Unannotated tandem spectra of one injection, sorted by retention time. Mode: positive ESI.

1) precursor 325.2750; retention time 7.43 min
323.2517 74,
323.1978 100,
304.8040 68,
289.2055 62,
287.3199 66,
285.2739 65,
284.1407 62,
279.1690 66,
267.1222 62,
234.1286 71,
211.2084 66,
197.1136 69,
158.9089 81,
121.1038 94

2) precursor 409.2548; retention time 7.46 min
409.2504 100,
407.3107 8,
407.2291 23,
367.2370 7,
340.2556 16,
339.2479 29,
311.2009 7,
251.1939 7,
223.0827 9,
157.0978 8,
149.0229 8,
141.0695 8,
135.1175 8,
121.1017 8

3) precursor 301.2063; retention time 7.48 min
301.2023 100,
299.2578 10,
299.1907 8,
287.1650 3,
286.0833 3,
285.1851 6,
278.1713 4,
247.0472 3,
246.1533 3,
239.1468 4,
225.1414 4,
198.1154 4,
176.0949 3,
131.0854 4

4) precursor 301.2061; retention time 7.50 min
299.3569 30,
299.2599 100,
285.1884 29,
283.1686 30,
281.1794 39,
279.6928 29,
258.1493 46,
248.1212 30,
247.1534 28,
226.1129 34,
221.1484 33,
133.1028 59,
127.1189 32,
121.0687 28

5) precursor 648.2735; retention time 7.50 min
648.2667 100,
645.7568 24,
645.2592 15,
625.2551 15,
585.4339 12,
487.1495 9,
453.1733 10,
386.1476 8,
369.2958 15,
367.1350 11,
309.1297 24,
292.1074 13,
281.0968 9,
278.0858 11

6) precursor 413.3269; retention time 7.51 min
413.3240 100,
411.3124 11,
397.2675 9,
374.7540 8,
356.2252 8,
312.2502 8,
253.1500 10,
241.1607 8,
193.1933 7,
175.1469 7,
157.0029 8,
151.0575 8,
144.0875 9,
102.9514 9

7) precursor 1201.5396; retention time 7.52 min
901.3969 66,
839.3710 76,
816.3423 100,
753.3265 76,
743.2915 60,
729.3008 67,
657.2881 57,
643.2473 61,
625.2423 74,
557.2214 58,
368.1870 55,
367.1433 96,
313.1266 62,
175.1136 58

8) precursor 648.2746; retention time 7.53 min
648.2680 100,
646.4481 24,
646.2924 13,
646.2559 19,
645.7602 14,
645.4256 14,
645.2580 26,
453.1746 15,
369.3069 19,
367.1440 14,
315.0759 15,
281.0998 15,
226.9508 22,
223.0943 15

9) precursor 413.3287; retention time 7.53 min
413.3228 100,
411.3092 13,
411.2537 17,
407.3593 12,
395.2989 20,
369.2685 12,
355.2493 12,
319.2633 12,
294.2161 12,
290.1371 12,
230.1652 12,
224.1390 14,
193.0800 11,
97.0998 12

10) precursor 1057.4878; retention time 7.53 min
1057.4795 100,
944.4404 11,
894.7386 11,
877.4804 10,
869.4277 11,
705.4070 10,
669.2465 10,
639.3842 10,
572.2457 10,
540.3765 10,
523.3071 10,
445.1836 10,
370.1219 11,
367.1260 11

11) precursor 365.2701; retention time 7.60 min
363.2441 61,
355.7599 21,
349.3360 22,
348.3226 22,
347.3128 66,
327.1495 28,
291.1417 23,
185.0674 22,
182.9830 25,
158.9718 24,
155.1778 25,
154.1010 20,
151.0956 100,
144.9777 25

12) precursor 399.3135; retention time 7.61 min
399.3083 100,
397.3014 26,
397.1266 11,
342.1750 8,
341.1718 22,
325.2731 10,
301.0181 9,
300.0658 10,
270.1104 8,
234.0527 8,
191.1133 9,
152.0623 8,
135.1139 8,
107.0836 9

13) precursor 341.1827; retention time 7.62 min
341.1793 100,
339.2466 14,
325.2765 6,
303.2324 4,
251.2371 8,
233.2302 4,
233.0871 5,
215.1491 4,
202.1447 4,
201.0539 6,
171.0944 4,
110.9760 4,
109.0991 3,
95.0865 3

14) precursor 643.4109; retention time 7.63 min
359.1884 5,
342.1810 16,
341.1786 100

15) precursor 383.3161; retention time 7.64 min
383.3128 100,
381.2987 22,
381.2111 13,
364.2439 7,
347.1858 8,
346.7854 8,
342.1773 7,
341.1801 18,
285.2191 7,
270.2415 7,
229.0889 7,
205.0527 7,
203.0512 9,
173.1337 7

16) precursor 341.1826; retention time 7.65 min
341.1791 100,
339.2503 21,
325.2744 7,
303.2335 6,
275.1649 5,
251.2339 5,
233.1523 5,
224.0618 4,
223.0827 6,
215.1091 4,
195.2517 5,
148.1220 4,
113.1038 5,
100.0721 5

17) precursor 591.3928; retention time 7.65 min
591.3845 100,
589.4067 8,
445.1589 4,
399.2343 15,
392.3180 5,
376.2548 4,
341.1794 5,
262.1740 6,
237.1474 4,
219.0346 5,
175.1454 4,
169.0490 5,
168.0645 5,
142.0950 4

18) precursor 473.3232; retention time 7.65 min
473.3275 8,
471.3238 13,
463.3389 9,
457.3647 9,
359.1968 9,
346.1703 9,
343.1866 9,
342.1813 26,
341.1791 100,
331.3063 10,
304.2348 16,
303.2319 14,
159.1208 13,
121.0645 11

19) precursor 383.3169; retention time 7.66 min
381.2966 100,
381.2527 36,
367.3629 26,
345.1749 27,
341.1756 36,
339.1739 23,
323.1982 25,
305.1658 22,
281.1563 22,
275.2408 25,
173.0338 24,
150.1369 23,
149.0993 26,
135.1175 24

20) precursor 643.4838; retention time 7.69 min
643.4765 100,
317.1785 1

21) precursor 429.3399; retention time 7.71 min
427.3385 16,
427.2817 100,
426.2762 10,
422.2314 8,
411.3260 9,
407.2591 7,
363.1747 11,
351.2514 31,
313.3029 7,
311.3086 8,
261.1063 7,
214.1284 7,
175.1164 7,
127.0449 10

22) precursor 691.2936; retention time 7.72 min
691.2863 100,
689.4572 10,
689.2763 12,
688.7693 12,
688.2773 15,
625.2484 12,
481.2067 11,
395.1647 13,
366.2686 13,
365.2648 58,
353.2119 11,
351.2504 17,
299.1103 11,
281.1006 21

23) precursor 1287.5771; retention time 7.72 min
1287.5604 100,
839.3589 4,
830.3505 5,
825.3663 4,
739.3106 4,
679.4338 4,
643.2634 4,
581.2651 3,
557.2233 3,
459.3288 3,
409.2336 3,
369.2496 4,
367.1987 3,
315.1881 3

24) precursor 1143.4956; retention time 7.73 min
1143.4873 100,
1141.6841 10,
1141.6267 14,
1141.4668 11,
1085.4714 14,
912.4019 10,
857.3665 15,
771.3092 14,
681.2998 13,
654.2939 14,
481.2023 18,
474.6831 10,
427.1558 10,
228.0265 10

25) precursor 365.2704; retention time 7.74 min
365.2661 100,
363.3062 1,
363.2510 2,
362.7631 2,
347.3157 2,
342.1786 1,
339.1734 1,
319.1548 2,
301.1462 1,
294.2024 1,
286.1986 1,
283.1369 2,
267.2036 1,
151.0963 2

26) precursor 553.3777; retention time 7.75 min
553.3697 100,
551.3542 3,
551.2328 3,
550.4502 2,
550.3821 3,
529.3524 2,
428.2664 7,
427.2679 21,
359.1990 2,
323.1926 7,
301.1444 3,
203.0735 2,
193.1629 2,
159.1122 2

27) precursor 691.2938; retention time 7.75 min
691.2883 57,
689.4491 36,
687.4501 14,
519.3760 13,
385.1623 11,
375.3042 19,
374.2998 31,
366.2722 28,
365.2643 100,
351.2487 54,
348.1958 19,
347.1945 53,
299.1143 11,
273.1773 12

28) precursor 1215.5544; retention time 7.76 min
1215.5403 100,
1213.6262 8,
953.5595 6,
939.4059 6,
843.4853 7,
774.9041 6,
767.3475 9,
671.2921 9,
667.3243 7,
571.2537 7,
471.2762 6,
423.2377 8,
293.9840 7,
229.1005 6

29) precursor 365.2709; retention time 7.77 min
365.2658 100,
363.2630 3,
362.3139 2,
347.3112 6,
337.1713 2,
321.1579 3,
303.2269 2,
301.1411 3,
289.1513 2,
283.1419 2,
259.1461 2,
210.0385 2,
151.0978 2,
121.0622 2

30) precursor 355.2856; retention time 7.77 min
355.2812 100,
353.3013 8,
353.2629 8,
353.2113 15,
337.3102 4,
336.2991 6,
335.2953 5,
332.2147 8,
304.1821 4,
303.1861 6,
285.1743 3,
267.1590 4,
263.2319 4,
109.1015 5

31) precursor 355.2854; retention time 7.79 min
355.2818 100,
353.3014 7,
353.2593 16,
353.2097 19,
336.2990 10,
332.2175 16,
322.6901 4,
317.2966 4,
285.1697 9,
267.1515 5,
208.1708 5,
151.1114 5,
133.1029 4,
96.0886 5

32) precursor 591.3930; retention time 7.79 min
591.3843 100,
589.3976 18,
571.3665 7,
516.2694 8,
400.2528 7,
399.2331 36,
349.2607 7,
323.2015 7,
311.1961 7,
291.1925 14,
286.3022 12,
254.1391 7,
187.1063 8,
175.1745 8

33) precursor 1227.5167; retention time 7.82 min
1227.5037 100,
1125.1381 11,
712.2924 11,
680.6688 9,
665.3958 9,
637.4331 9,
555.3489 9,
539.2157 15,
491.3788 10,
367.1375 10,
337.2738 10,
331.0959 9,
261.1126 10,
243.0343 10

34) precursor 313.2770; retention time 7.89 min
313.2731 100,
311.2555 16,
291.9744 4,
271.2697 3,
257.2474 5,
239.2372 8,
221.2198 6,
213.0755 3,
206.0571 3,
163.1470 3,
156.9881 3,
151.0749 3,
137.1313 4,
109.1001 3

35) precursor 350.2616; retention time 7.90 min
350.2570 100,
348.2657 4,
335.2940 5,
331.2231 5,
313.2735 8,
313.2028 7,
295.1897 4,
239.2419 8,
232.1451 6,
231.1419 14,
223.0479 5,
210.1888 4,
131.0032 4,
112.0275 8

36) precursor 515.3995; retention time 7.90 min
387.2397 10,
352.2561 7,
351.2582 17,
350.7586 57,
350.2572 100,
349.7609 6,
331.2121 8,
295.1932 11,
231.1441 13,
230.1323 10,
223.0508 27,
131.0003 9,
113.0297 6,
112.0279 21

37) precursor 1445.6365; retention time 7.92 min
1445.6201 100,
1421.5548 2,
1084.4619 4,
1083.4733 2,
997.4090 2,
987.4037 2,
948.2703 2,
912.3840 2,
911.3771 3,
901.3580 5,
815.3237 3,
730.2886 2,
625.2531 2,
367.1321 2

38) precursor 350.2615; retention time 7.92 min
350.2570 100,
348.2010 5,
335.2933 5,
313.2704 7,
313.2059 9,
295.1925 11,
239.2416 7,
231.1441 23,
228.2040 4,
223.0488 12,
149.0158 6,
131.0017 13,
130.0462 5,
112.0293 10

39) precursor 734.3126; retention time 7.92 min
734.3047 100,
731.7897 8,
731.4712 8,
731.2997 9,
634.2535 9,
596.2418 9,
481.2021 14,
453.1747 10,
395.1664 11,
383.3130 9,
309.1308 20,
299.1082 15,
282.0999 8,
281.0995 9

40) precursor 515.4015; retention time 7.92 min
515.3939 17,
513.3452 10,
513.3290 11,
508.8530 7,
501.4052 7,
370.7761 20,
350.7582 39,
350.2579 100,
331.2168 9,
240.1452 7,
231.1418 10,
227.0389 8,
223.0471 17,
112.0283 13

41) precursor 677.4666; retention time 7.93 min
677.4578 100,
675.4135 26,
643.4532 16,
573.4216 20,
519.3643 49,
515.8890 34,
515.3929 36,
514.3953 24,
351.2470 39,
350.7564 15,
350.2564 27,
311.1899 15,
231.1432 34,
223.0499 15

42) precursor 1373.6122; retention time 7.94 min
1373.5963 100,
1185.5735 8,
839.3839 8,
820.4891 8,
809.4720 8,
791.1619 8,
534.1216 8,
513.3571 8,
505.3571 8,
363.1370 8,
353.1894 8,
295.1150 8,
279.1642 9,
209.1571 9

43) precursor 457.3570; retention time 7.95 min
457.3522 100,
455.3687 7,
421.3448 6,
415.2300 7,
409.3469 9,
400.7665 6,
388.9499 8,
313.1979 6,
295.1866 9,
288.2353 6,
287.1685 8,
191.1023 6,
171.1178 6,
145.1024 6

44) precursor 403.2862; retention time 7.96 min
401.3100 97,
401.2601 75,
401.2191 73,
400.3156 67,
400.2869 72,
325.2677 77,
321.2010 64,
313.2586 93,
311.1786 60,
232.1140 62,
185.1296 71,
170.0155 100,
143.0836 62,
121.1060 61

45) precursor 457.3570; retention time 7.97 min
455.3449 99,
439.3539 93,
435.4114 62,
421.3443 62,
418.2370 68,
409.3473 86,
403.2764 59,
259.2058 61,
243.9537 60,
231.2083 91,
175.1465 100,
168.0722 58,
157.1028 68,
63.0096 59

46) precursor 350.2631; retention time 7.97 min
350.2608 100,
348.1971 81,
332.2196 52,
331.1866 52,
331.1032 50,
317.2892 50,
313.6658 45,
239.0606 45,
231.1538 60,
222.1327 53,
210.1788 75,
198.1266 61,
151.0952 61,
107.0799 45

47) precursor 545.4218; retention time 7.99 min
545.4160 100,
527.4017 14,
474.3189 10,
421.1605 11,
418.2979 15,
417.2930 13,
329.2006 22,
327.2297 12,
313.1937 11,
312.1910 18,
311.1884 63,
294.1893 16,
293.1773 38,
265.1788 12

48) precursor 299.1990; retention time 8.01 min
299.1971 100,
297.1711 8,
238.2243 12,
237.2268 12,
220.2146 31,
219.2125 14,
164.1516 8,
163.1419 7,
153.1342 7,
151.1458 10,
126.1000 7,
121.0995 9,
111.1165 8,
109.1011 7

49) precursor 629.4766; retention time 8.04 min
627.4171 18,
626.4413 6,
463.2786 5,
461.3127 5,
394.2151 5,
393.2570 7,
353.2711 8,
351.2080 10,
328.2304 5,
325.2712 13,
313.2751 6,
300.1978 18,
299.1950 100,
113.0974 6

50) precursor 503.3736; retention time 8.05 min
503.3703 100,
501.3485 22,
356.7704 13,
351.7581 8,
350.7588 15,
350.2614 37,
342.2672 25,
338.2566 10,
336.7624 32,
336.2582 29,
313.2061 9,
303.2252 9,
293.2412 8,
223.0494 19

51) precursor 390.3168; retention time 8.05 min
390.3138 13,
374.3041 11,
372.3018 10,
355.3277 10,
354.3364 12,
350.2583 15,
337.3263 20,
336.3247 100,
320.3014 12,
319.2986 56,
301.2863 12,
262.1729 15,
170.1561 10,
121.1002 10

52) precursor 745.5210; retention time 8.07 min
745.5114 38,
700.5067 16,
699.5075 32,
416.2370 22,
415.2347 100,
413.3035 26,
412.2909 38,
411.2695 31,
376.3198 41,
369.2324 22,
353.2640 21,
331.2143 57,
313.2043 52,
295.1946 58

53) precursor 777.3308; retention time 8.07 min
777.3204 100,
775.3149 25,
774.8174 29,
774.3083 15,
677.2682 10,
625.2462 11,
567.2341 13,
481.1927 9,
469.1256 11,
451.3142 12,
385.1408 13,
380.2533 10,
353.2652 13,
321.1060 10

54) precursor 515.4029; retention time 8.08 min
351.2591 10,
350.7591 38,
350.2582 100,
231.1411 5,
223.0480 4

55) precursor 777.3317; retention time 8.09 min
777.3209 100,
775.3203 14,
774.8214 9,
774.3002 10,
743.4568 9,
481.1950 16,
453.1706 18,
451.3208 14,
447.2735 12,
385.1459 16,
321.1088 10,
309.1325 26,
299.1096 9,
281.0985 17

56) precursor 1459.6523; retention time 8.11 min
1459.6338 100,
1090.4872 8,
791.2736 7,
777.4222 8,
649.3628 7,
625.2415 7,
609.1522 7,
601.2545 9,
502.1629 7,
466.3682 7,
415.2548 9,
288.0865 8,
281.1035 9,
180.0655 8

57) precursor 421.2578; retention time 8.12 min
419.3441 12,
405.3015 7,
402.3002 9,
394.2863 7,
392.2733 8,
355.2756 10,
354.2697 24,
353.2666 100,
333.1599 7,
330.3432 8,
237.1228 7,
197.0495 7,
162.1013 7,
141.0577 9

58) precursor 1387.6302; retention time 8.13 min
1387.6136 100,
1035.7148 9,
830.3585 10,
812.5610 10,
643.3819 12,
495.2162 9,
444.0508 9,
435.1791 11,
373.2264 10,
357.1165 12,
269.1464 9,
259.1226 9,
213.1307 10,
109.0305 11

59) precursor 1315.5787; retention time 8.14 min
1315.5768 100,
997.4135 8,
945.4284 7,
929.3991 9,
920.9147 7,
842.3768 7,
829.3458 7,
715.3931 7,
630.3281 7,
467.3961 8,
466.2179 7,
444.3697 8,
394.1441 8,
255.1238 8

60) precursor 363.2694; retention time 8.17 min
361.2439 100,
347.3109 8,
340.2228 11,
323.1337 9,
319.3026 10,
294.1822 11,
279.2805 10,
263.1267 8,
223.0558 8,
219.1376 11,
151.0941 11,
127.1549 8,
104.9701 20,
97.0725 12

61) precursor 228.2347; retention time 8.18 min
228.2312 100,
221.1931 5,
212.1356 5,
210.2211 5,
203.1277 9,
196.1510 6,
194.1282 6,
185.1151 5,
167.0186 5,
165.1078 6,
156.0991 5,
149.0139 19,
131.0010 49,
111.1228 6

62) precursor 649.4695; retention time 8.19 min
649.4662 100,
647.4451 33,
646.4654 16,
599.4648 13,
561.3779 14,
454.8524 12,
384.3277 12,
383.2788 15,
352.2129 27,
351.2115 58,
275.0888 11,
251.1970 12,
217.1211 14,
182.1279 23

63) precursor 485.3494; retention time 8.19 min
485.3432 100,
483.3422 12,
483.2948 12,
451.3827 8,
441.2452 8,
406.2276 8,
362.1855 8,
321.1476 10,
281.1162 8,
276.1330 10,
260.1810 9,
227.1678 9,
219.1257 8,
137.0701 8

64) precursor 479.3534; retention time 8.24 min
479.3492 100,
477.3441 12,
476.3455 13,
410.7248 13,
379.2777 16,
370.3290 11,
355.2570 12,
350.7622 15,
350.2569 22,
302.2003 15,
235.9138 10,
233.1583 11,
168.0650 13,
153.1244 10

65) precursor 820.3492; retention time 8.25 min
820.3398 100,
817.8564 14,
817.4698 11,
768.3100 13,
763.8021 10,
677.2646 10,
625.2429 12,
481.2015 11,
479.3497 9,
395.1678 11,
379.2809 10,
321.1165 9,
309.1259 14,
281.0989 10

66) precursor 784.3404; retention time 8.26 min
781.4459 77,
675.3256 54,
605.2087 60,
457.3323 62,
455.3169 87,
428.2149 63,
427.2798 58,
425.3017 60,
379.2870 100,
376.3118 62,
330.1115 53,
301.1768 53,
281.1961 54,
158.9717 62

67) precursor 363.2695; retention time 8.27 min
363.2643 100,
361.2440 57,
343.1511 5,
340.2202 6,
339.2151 10,
335.7695 5,
331.2154 6,
329.7211 7,
305.2376 5,
256.0495 5,
244.1528 5,
226.9517 12,
219.2111 5,
140.9866 6

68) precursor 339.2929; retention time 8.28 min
316.7011 28,
270.9158 31,
265.2534 100,
247.2319 31,
239.2084 30,
207.1327 35,
195.1710 37,
181.1515 28,
163.1546 33,
150.1345 30,
139.1096 28,
135.1545 28,
125.1297 31,
109.1046 100

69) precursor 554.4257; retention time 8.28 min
554.4224 44,
552.3247 12,
551.3721 22,
377.7619 13,
377.2746 36,
376.7735 44,
376.2698 100,
375.2516 10,
340.2203 14,
244.1485 14,
223.0457 12,
216.1340 10,
147.0485 11,
112.0289 11

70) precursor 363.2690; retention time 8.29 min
363.2644 100,
361.2432 69,
361.1961 11,
360.7892 12,
353.2006 10,
339.2229 25,
322.2137 11,
321.2134 18,
313.2012 9,
284.7083 9,
212.1439 10,
134.0922 9,
131.0103 10,
112.0289 14

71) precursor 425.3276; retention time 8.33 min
425.3256 100,
423.3111 14,
423.2655 20,
422.3096 18,
407.3093 15,
391.2374 13,
365.2906 12,
326.2683 14,
315.2294 13,
301.2512 13,
201.1243 12,
149.1314 21,
145.0835 12,
135.0805 12

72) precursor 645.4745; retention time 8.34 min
645.4686 100,
643.4542 59,
642.4299 19,
607.4392 13,
515.3778 13,
503.3737 32,
462.3583 13,
443.3424 13,
401.2707 13,
379.2802 15,
363.2849 14,
363.2583 21,
339.2243 21,
287.1942 23

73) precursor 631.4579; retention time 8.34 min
629.4417 100,
629.3738 41,
628.4448 21,
574.4932 22,
512.3113 27,
494.3706 23,
450.3220 22,
406.2839 25,
354.2375 24,
351.2146 24,
327.2248 44,
291.1146 21,
251.2041 21,
143.1003 25

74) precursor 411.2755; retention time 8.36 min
411.2718 100,
409.2893 17,
409.2436 27,
408.3606 30,
394.3129 16,
392.3602 15,
383.8948 14,
313.2029 16,
301.2153 22,
299.1897 17,
191.1051 21,
175.1125 21,
145.1108 16,
131.0012 14

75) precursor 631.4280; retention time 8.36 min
629.4310 100,
629.3624 42,
628.4503 22,
593.3871 19,
573.9019 18,
543.3593 21,
468.2572 20,
456.7052 20,
379.2954 19,
317.2238 22,
299.1968 20,
229.1400 17,
223.1630 17,
181.0891 19

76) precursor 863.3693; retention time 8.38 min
863.3575 100,
861.4704 4,
861.3716 5,
860.8619 7,
860.3624 5,
768.8303 5,
725.7988 5,
711.2753 4,
654.2856 5,
567.2393 4,
481.2033 5,
395.1653 6,
367.1390 5,
299.1064 4

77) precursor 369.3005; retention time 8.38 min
369.2978 100,
367.2822 7,
350.7622 4,
350.2606 11,
349.2652 5,
336.2256 4,
327.7077 5,
312.7288 5,
250.1287 4,
239.0975 4,
193.0468 5,
191.0334 4,
113.0994 6,
95.0767 4

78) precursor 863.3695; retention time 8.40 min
863.3589 100,
861.3289 5,
860.8637 7,
860.5108 5,
860.3434 6,
828.3524 6,
827.8478 5,
827.3511 8,
682.8000 5,
653.2874 8,
567.2381 8,
491.3599 5,
439.3243 5,
395.1723 5

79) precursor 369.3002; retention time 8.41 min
369.2956 100,
367.2801 76,
367.0425 8,
350.2623 9,
321.2047 8,
317.1889 8,
305.2110 7,
297.2592 8,
265.2457 7,
259.1451 9,
250.0407 7,
247.1662 7,
136.1281 7,
113.9945 7

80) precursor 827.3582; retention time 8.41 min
827.3483 100,
825.4829 21,
824.4655 17,
824.3463 17,
823.2699 16,
809.5074 13,
504.7532 13,
475.3687 14,
432.2735 13,
395.1643 20,
310.1299 14,
309.1353 15,
287.1179 13,
235.0708 14

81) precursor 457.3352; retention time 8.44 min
457.3286 100,
455.3412 19,
454.2930 8,
447.3163 5,
441.3452 8,
393.2798 5,
363.7711 6,
313.2058 8,
303.2847 7,
259.0814 6,
187.1176 6,
171.1154 7,
161.1013 6,
131.0948 6

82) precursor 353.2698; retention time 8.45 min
353.2667 100,
351.2855 18,
351.2487 4,
339.2933 3,
334.1732 2,
331.2972 2,
313.3034 2,
308.8907 2,
308.3069 2,
265.2541 2,
252.1762 2,
232.1720 2,
189.2034 2,
97.1031 2

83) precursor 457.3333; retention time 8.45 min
457.3288 100,
455.3386 9,
455.3008 7,
454.3286 7,
454.2853 10,
434.2419 5,
402.2386 5,
336.1935 5,
331.2072 9,
328.2201 5,
322.3726 5,
258.0924 5,
246.1662 5,
232.1660 6

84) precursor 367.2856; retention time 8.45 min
367.2805 100,
365.3268 7,
365.2911 16,
357.7792 8,
348.2788 8,
336.0913 7,
324.2514 7,
311.3723 6,
299.1909 7,
267.1327 9,
249.0632 7,
248.8622 8,
225.1717 7,
217.1537 7

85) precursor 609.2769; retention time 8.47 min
609.2697 100,
607.4342 8,
607.3707 13,
606.4437 7,
592.2695 8,
591.2611 8,
559.2324 14,
550.2524 10,
549.2500 9,
515.2389 11,
485.2412 7,
476.2225 7,
475.2109 7,
299.1990 7

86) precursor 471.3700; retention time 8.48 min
471.3643 100,
469.3280 14,
451.3027 9,
379.2414 7,
328.2272 5,
309.2055 6,
277.1230 5,
243.7955 5,
215.1404 8,
175.1429 5,
172.0878 7,
147.1145 6,
136.1096 7,
133.1008 5

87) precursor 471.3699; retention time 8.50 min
471.3632 100,
469.3621 10,
469.3226 13,
468.5388 4,
468.3398 5,
468.2933 4,
467.3562 4,
457.3690 5,
456.4075 5,
453.3521 6,
378.9001 4,
343.2659 5,
301.7197 4,
123.0446 5

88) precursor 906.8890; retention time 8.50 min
906.8786 100,
806.8304 8,
768.3174 9,
739.4138 8,
643.2577 8,
568.2351 8,
553.2542 20,
511.3883 11,
493.3048 10,
435.2539 8,
395.1628 12,
388.1689 8,
385.1424 9,
309.1319 8

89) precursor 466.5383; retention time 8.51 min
466.5350 100,
464.3803 31,
463.3754 11,
413.6909 10,
387.3811 11,
368.2867 11,
367.2812 16,
361.2773 17,
353.2650 17,
326.2000 10,
301.1909 11,
283.1255 10,
217.1564 10,
193.1991 10

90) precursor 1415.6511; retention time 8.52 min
1415.6385 100,
1334.5374 8,
1144.5221 9,
788.8179 11,
738.3099 10,
694.4152 11,
686.2054 9,
638.3535 9,
577.4833 9,
394.3259 9,
373.1880 8,
365.1955 9,
361.2884 9,
302.1519 9

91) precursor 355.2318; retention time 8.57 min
355.2277 100,
353.2646 23,
352.2863 2,
339.2919 2,
337.2973 2,
335.2931 1,
325.2695 2,
313.2928 2,
265.2534 4,
251.2350 2,
247.2362 2,
151.1483 1,
131.0888 2,
85.1079 1

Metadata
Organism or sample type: Cyanobacteria
MS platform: maXis
Preparation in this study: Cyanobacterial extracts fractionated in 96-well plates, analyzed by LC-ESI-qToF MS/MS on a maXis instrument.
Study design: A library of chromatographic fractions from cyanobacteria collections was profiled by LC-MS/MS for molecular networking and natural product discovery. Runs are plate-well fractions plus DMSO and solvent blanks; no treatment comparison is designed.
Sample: method: LC-ESI-qToF MS/MS, maXis
Dataset: Cyanobacteria
MassIVE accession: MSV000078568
